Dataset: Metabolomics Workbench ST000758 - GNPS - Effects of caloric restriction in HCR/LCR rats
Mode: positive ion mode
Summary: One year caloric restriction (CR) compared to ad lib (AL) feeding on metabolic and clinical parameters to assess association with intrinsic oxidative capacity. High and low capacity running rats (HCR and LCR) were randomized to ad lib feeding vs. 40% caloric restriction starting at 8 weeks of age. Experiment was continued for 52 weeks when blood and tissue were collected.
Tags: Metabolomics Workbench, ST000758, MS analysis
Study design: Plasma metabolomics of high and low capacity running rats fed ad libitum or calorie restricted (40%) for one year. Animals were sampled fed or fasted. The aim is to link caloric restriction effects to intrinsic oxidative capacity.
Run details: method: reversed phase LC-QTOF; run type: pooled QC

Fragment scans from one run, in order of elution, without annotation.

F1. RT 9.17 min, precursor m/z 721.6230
721.6193   100; 686.6155   19; 59.0627   15; 521.4656   8; 184.0715   8; 580.5312   5;
704.2621   3; 149.0317   3; 580.5081   3; 369.3518   2; 661.1309   2; 88.1117   2;
451.2151   2; 580.5540   1; 102.1277   1

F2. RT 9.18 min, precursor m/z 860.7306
860.7236   100; 843.7003   33; 587.4630   15; 561.4515   12; 759.5731   9; 615.4914   9;
549.4821   8; 589.4745   7; 601.5143   6; 563.4635   6; 547.4698   5; 184.0725   5;
575.4966   5; 603.5369   5; 565.4810   4; 825.6841   3; 277.2184   3; 541.4167   3;
573.4767   3; 545.4754   2; 795.5901   2; 687.5953   1

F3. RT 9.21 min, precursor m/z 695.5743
695.5798   100; 580.5353   38; 369.3516   32; 327.2418   7; 309.2411   3; 678.5131   2;
147.1148   2; 253.2583   1; 175.1511   1; 259.2400   1; 243.2109   1

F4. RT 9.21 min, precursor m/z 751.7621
751.7706   100; 88.1131   57; 59.0632   27; 646.6550   15; 370.3618   13; 664.6439   13;
343.1608   11; 264.2664   10; 365.1537   10; 369.3452   8; 749.4025   5; 716.6957   5;
89.1174   4; 163.0721   4; 361.1924   4; 347.1765   4; 733.6139   4; 646.6333   3;
604.5646   3; 749.2382   3; 137.1323   2; 305.2684   2

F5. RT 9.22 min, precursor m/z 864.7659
864.7576   100; 829.7265   88; 573.4881   51; 575.5004   28; 551.4973   20; 549.4884   17;
577.5203   13; 547.4772   12; 565.4822   7; 261.2224   7; 601.5121   6; 576.5082   5;
567.4899   5; 811.7318   5; 811.7068   5; 847.7509   5; 593.5063   4; 566.4904   4;
592.5034   4; 591.4830   3; 591.5015   3; 618.5099   3

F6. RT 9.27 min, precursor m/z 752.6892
752.6826   100; 88.1139   31; 717.5732   3; 711.3664   3; 699.6601   3; 392.2957   2;
59.0620   1

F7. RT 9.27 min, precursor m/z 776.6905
776.6860   100; 88.1123   23; 577.5133   5; 640.6295   3; 119.0266   3; 184.0723   2;
549.4789   2; 371.1041   2; 369.3469   2; 477.3781   2; 478.3952   1; 503.3854   1;
741.7334   1; 574.5008   1; 186.0764   1; 758.5424   1

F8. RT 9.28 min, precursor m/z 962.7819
962.7753   100; 927.7366   83; 601.5199   45; 945.7326   9; 663.4996   9; 625.5129   8;
623.5001   7; 945.8007   5; 518.3526   5; 663.5238   5; 647.5082   4; 944.8032   4;
649.5212   4; 617.5173   4; 309.2084   3; 945.7712   3; 599.4904   3; 627.5269   3;
645.4730   3

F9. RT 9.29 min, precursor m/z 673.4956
638.6144   100; 370.3545   41; 371.3588   25; 369.3514   21; 358.3409   9; 304.2332   5;
305.2388   4; 368.3464   4; 640.6286   4

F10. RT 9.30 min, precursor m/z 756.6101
756.6030   100; 696.5811   32; 337.2394   12; 355.2501   5; 714.5916   3; 397.2909   2;
416.3074   2; 184.0721   1

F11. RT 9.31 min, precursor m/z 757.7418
697.5891   100; 757.7424   83; 337.2387   35; 100.1130   29; 338.2477   19; 355.2505   17;
356.2559   11; 696.5789   11; 715.6010   5; 184.0722   5; 374.2770   4; 755.1978   4;
397.2904   3

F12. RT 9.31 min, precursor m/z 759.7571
184.0728   100; 759.7552   56; 102.1286   44; 185.0762   11; 696.5925   8; 699.5897   6;
699.5634   6; 504.1116   4; 697.6025   3; 337.2380   3

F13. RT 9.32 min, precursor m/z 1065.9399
391.2832   100; 640.6273   72; 675.6603   31; 1065.9352   27; 149.0234   10; 279.1595   7;
360.3498   4; 408.3100   4; 261.1472   3; 167.0331   3; 658.6362   3

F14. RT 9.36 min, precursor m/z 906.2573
906.2548   100; 429.0881   41; 355.0698   29; 341.0178   11; 281.0509   9; 221.0841   8;
503.1064   5; 889.2293   4; 415.0355   4; 295.1026   4; 359.0280   3; 299.0613   2;
651.1403   2; 577.1235   2; 489.0528   2; 903.3451   2; 400.9840   2; 207.0318   2;
266.9990   2; 369.1213   2; 225.0424   1

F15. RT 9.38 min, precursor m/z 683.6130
370.3546   100; 369.3508   72; 648.5768   41; 368.3390   23; 367.3356   16

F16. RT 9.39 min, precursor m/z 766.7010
102.1286   100; 88.1137   46; 184.0728   37; 749.6290   26; 369.3514   15; 680.6159   14;
681.6218   12; 581.5453   11; 748.7563   8; 749.5159   8; 581.5286   7; 151.0735   7;
706.5000   6; 548.4665   6; 681.6448   5; 731.7283   5; 707.4953   5; 100.1127   5;
661.6699   5; 103.1305   5; 467.4124   4; 731.6921   4

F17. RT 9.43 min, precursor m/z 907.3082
429.0885   100; 430.0889   91; 355.0701   78; 356.0706   52; 341.0188   30; 221.0848   27;
281.0514   25; 342.0182   17; 890.2346   15; 282.0522   12; 504.1091   9; 222.0849   9;
295.1026   9; 503.1072   8; 415.0366   7; 359.0292   6; 904.3403   6; 299.0629   6;
207.0329   6; 416.0374   5; 296.1057   5; 266.9992   5

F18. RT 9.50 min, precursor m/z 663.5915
369.3516   100; 295.2277   27; 277.2165   14; 161.1320   4

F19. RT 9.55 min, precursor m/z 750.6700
750.6681   100; 549.4888   18; 88.1130   15; 477.3896   6; 479.4113   4; 521.4531   4;
493.4189   3; 715.6548   2; 451.3820   2; 577.5095   2; 439.3767   2; 715.6934   2;
465.3882   2; 453.3862   2; 591.5175   1; 535.4719   1; 507.4369   1; 491.4050   1;
563.4958   1; 748.2733   1; 733.6667   1; 189.0883   1

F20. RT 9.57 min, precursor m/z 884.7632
575.5026   100; 573.4832   99; 867.6995   32; 601.5171   13; 625.5131   5; 849.6845   5;
599.5029   4

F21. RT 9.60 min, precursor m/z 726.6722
453.3932   100; 481.4244   100; 509.4545   93; 467.4104   91; 537.4856   64; 439.3785   22;
523.4763   19; 88.1134   15; 495.4349   11; 495.4510   10; 579.5453   10; 724.3305   5;
691.6533   5; 211.2101   4; 551.5074   4

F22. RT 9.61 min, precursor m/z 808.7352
577.5152   100; 184.0728   47; 88.1121   30; 551.5073   27; 749.5162   27; 625.5221   22;
791.6635   17; 769.6315   17; 523.4734   14; 313.2718   12; 549.4980   12; 605.5469   11;
578.4989   10; 549.4713   10; 775.5818   9; 495.4370   9; 579.5098   8; 748.6353   8;
791.6169   7; 773.6299   6; 791.7897   5; 603.5235   5

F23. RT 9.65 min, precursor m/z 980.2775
980.2736   100; 429.0879   32; 503.1067   28; 355.0697   22; 281.0507   17; 341.0176   9;
221.0840   9; 963.2490   6; 415.0359   6; 299.0608   5; 295.1021   4; 963.7296   4;
369.1213   3; 359.0277   2; 977.1271   2; 207.0314   2; 147.0654   1; 400.9824   1;
225.0424   1; 239.0949   1; 725.1609   1; 266.9977   1

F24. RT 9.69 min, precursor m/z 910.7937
599.5037   100; 601.5193   82; 893.7216   46; 575.5018   30; 623.5010   14; 597.4941   10;
603.5403   8; 589.4844   7; 625.5221   7; 871.6859   7; 337.2747   6; 875.7098   6;
339.2879   5; 611.4648   5; 817.5168   5; 613.4995   4; 615.5006   4; 88.1154   4;
573.4884   3

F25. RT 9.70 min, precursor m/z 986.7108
986.7123   100; 433.0889   7; 507.1009   5; 357.0686   4; 431.0904   4; 282.0502   4;
432.0933   4; 506.1132   4; 430.0873   4; 921.7347   3; 429.0954   3; 358.0681   3;
505.1081   3; 283.0525   3; 359.0681   3; 221.0849   3; 284.0515   3; 343.0134   2;
417.0326   2; 223.0811   2; 281.0476   2; 297.1126   2

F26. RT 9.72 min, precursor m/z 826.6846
826.6795   100; 603.5341   43; 527.4065   16; 821.6588   13; 525.3936   7; 529.4261   4;
184.0740   4; 161.1320   3; 553.4023   2; 541.4305   2; 542.4847   2

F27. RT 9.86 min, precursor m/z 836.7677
836.7597   100; 577.5186   25; 88.1129   21; 549.4852   8; 551.5007   4; 523.4715   3;
605.5463   2; 563.4598   2; 819.6910   2; 575.5060   1; 819.7224   1; 521.4534   1;
535.4489   1; 533.7547   1; 532.7486   1; 184.0718   1

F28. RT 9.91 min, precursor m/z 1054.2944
1054.2898   100; 355.0694   31; 429.0882   23; 503.1064   21; 281.0514   14; 1037.2686   10;
221.0844   10; 577.1248   7; 341.0183   7; 415.0361   6; 295.1031   5; 299.0610   4;
369.1214   4; 1050.9000   3; 359.0287   2; 207.0316   2; 1021.2266   2; 489.0542   2;
239.0940   2; 799.1782   1; 400.9845   1; 225.0424   1

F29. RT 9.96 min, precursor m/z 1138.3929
1138.3805   100; 102.1277   39; 849.6870   4; 83.0888   2; 1050.9062   2; 337.2573   2

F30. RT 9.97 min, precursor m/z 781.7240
522.4576   100; 564.5051   98; 482.4276   87; 508.4435   76; 536.4744   76; 481.4265   57;
510.4597   51; 507.4386   50; 563.4987   45; 521.4523   45; 496.4413   42; 578.5181   33;
495.4352   28; 509.4581   26; 550.4860   24; 535.4793   19; 538.4937   19; 494.4257   18;
592.5356   16; 549.4834   14; 524.4719   11; 577.5209   11
